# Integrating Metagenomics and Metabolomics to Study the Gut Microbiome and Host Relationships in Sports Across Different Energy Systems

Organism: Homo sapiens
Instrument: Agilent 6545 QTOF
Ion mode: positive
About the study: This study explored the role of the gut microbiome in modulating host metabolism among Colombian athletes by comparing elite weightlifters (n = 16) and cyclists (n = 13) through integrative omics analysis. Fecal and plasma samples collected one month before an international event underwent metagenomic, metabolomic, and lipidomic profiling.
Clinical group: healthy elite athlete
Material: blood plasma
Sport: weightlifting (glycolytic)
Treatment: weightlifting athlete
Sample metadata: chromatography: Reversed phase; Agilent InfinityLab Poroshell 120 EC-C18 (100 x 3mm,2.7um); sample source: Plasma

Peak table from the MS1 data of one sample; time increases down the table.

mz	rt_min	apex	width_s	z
539.314	11.13	5.8e3	4	1
790.990	11.13	5.4e3	3	2
1083.639	11.13	5.0e3	5	1
865.342	11.13	4.5e3	5	1
532.320	11.13	4.1e3	4	2
531.324	11.13	4.1e3	4	2
637.420	11.13	3.7e3	5	1
578.257	11.13	2.4e3	6	-
591.262	11.13	2.1e3	5	-
557.787	11.13	1.9e3	6	-
312.030	11.13	1.6e3	5	-
623.440	11.15	6.1e3	4	-
281.295	11.15	5.6e3	5	-
1090.128	11.15	4.4e3	4	2
819.963	11.15	4.0e3	4	1
802.989	11.15	3.4e3	5	-
604.291	11.15	3.1e3	6	-
615.262	11.15	2.6e3	6	1
81.938	11.15	2.4e3	10	-
588.314	11.15	2.4e3	7	1
364.185	11.15	2.1e3	4	-
240.100	11.15	2.0e3	6	-
1074.656	11.16	6.7e3	4	2
803.986	11.16	6.1e3	4	2
560.298	11.16	5.7e3	6	-
558.796	11.16	4.6e3	4	1
526.331	11.16	4.5e3	4	1
818.461	11.16	3.7e3	4	2
815.987	11.16	2.8e3	6	2
551.314	11.16	2.5e3	4	-
830.463	11.16	2.1e3	4	2
814.987	11.16	1.8e3	5	2
571.295	11.16	1.7e3	4	-
832.463	11.16	1.7e3	4	2
600.259	11.16	1.6e3	4	-
622.266	11.16	1.4e3	7	-
643.257	11.18	5.2e3	5	1
586.308	11.18	2.7e3	5	-
598.260	11.18	2.6e3	5	-
603.261	11.18	1.8e3	4	-
